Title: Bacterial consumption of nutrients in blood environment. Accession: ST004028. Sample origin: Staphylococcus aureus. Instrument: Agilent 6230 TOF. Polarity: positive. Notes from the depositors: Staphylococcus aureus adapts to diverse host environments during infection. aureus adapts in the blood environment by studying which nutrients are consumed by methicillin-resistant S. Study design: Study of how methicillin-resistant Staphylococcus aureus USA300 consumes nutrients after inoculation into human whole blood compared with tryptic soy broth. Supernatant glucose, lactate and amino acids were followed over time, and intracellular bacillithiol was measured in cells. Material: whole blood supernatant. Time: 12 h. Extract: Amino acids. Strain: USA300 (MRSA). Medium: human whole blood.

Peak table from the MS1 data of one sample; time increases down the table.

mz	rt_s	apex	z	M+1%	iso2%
264.105	1404	6.7e3	-	-	-
235.121	1405	1.9e4	-	-	-
291.105	1405	1.1e4	-	-	-
292.147	1405	7.2e3	-	-	-
189.064	1405	7.1e3	-	-	-
179.539	1406	8.4e3	-	-	-
399.244	1406	7.4e3	-	-	-
279.128	1407	1.5e4	-	-	-
154.074	1407	8.6e3	-	-	-
104.060	1407	7.2e3	-	-	-
127.031	1408	3.4e4	-	-	-
127.068	1408	3.0e4	-	-	-
321.027	1408	7.1e3	-	-	-
270.117	1409	1.3e4	-	-	-
327.075	1409	1.1e4	-	-	-
278.199	1411	1.6e4	-	-	-
277.135	1411	1.1e4	-	-	-
351.181	1411	7.6e3	-	-	-
264.110	1411	7.6e3	-	-	-
68.020	1411	6.7e3	-	-	-
192.082	1412	1.1e4	-	-	-
203.059	1413	1.7e4	-	-	-
280.162	1413	9.8e3	-	-	-
233.087	1415	1.4e4	-	-	-
182.991	1415	1.2e4	-	-	-
159.079	1415	6.6e3	-	-	-
307.129	1416	1.3e4	-	-	-
254.120	1417	8.9e3	-	-	-
248.152	1417	8.4e3	-	-	-
224.106	1417	7.2e3	-	-	-
327.144	1418	1.3e4	-	-	-
273.167	1418	6.4e3	-	-	-
305.118	1420	1.3e4	-	-	-
236.118	1421	1.0e4	-	-	-
294.013	1421	6.8e3	-	-	-
278.200	1422	1.8e4	-	-	-
200.007	1422	1.4e4	-	-	-
189.063	1422	6.8e3	-	-	-
285.117	1423	1.3e4	-	-	-
302.969	1424	8.0e3	-	-	-
209.185	1424	7.3e3	-	-	-
322.188	1425	1.7e4	-	-	-
277.132	1425	1.2e4	-	-	-
273.082	1425	9.6e3	-	-	-
236.124	1426	1.1e4	-	-	-
252.988	1426	7.1e3	-	-	-
292.142	1426	6.9e3	-	-	-
165.011	1426	6.6e3	-	-	-
351.175	1427	7.5e3	-	-	-
147.001	1427	6.7e3	-	-	-
234.113	1429	1.4e4	-	-	-
233.082	1432	1.4e4	-	-	-
192.080	1432	1.1e4	-	-	-
323.164	1433	9.8e3	-	-	-
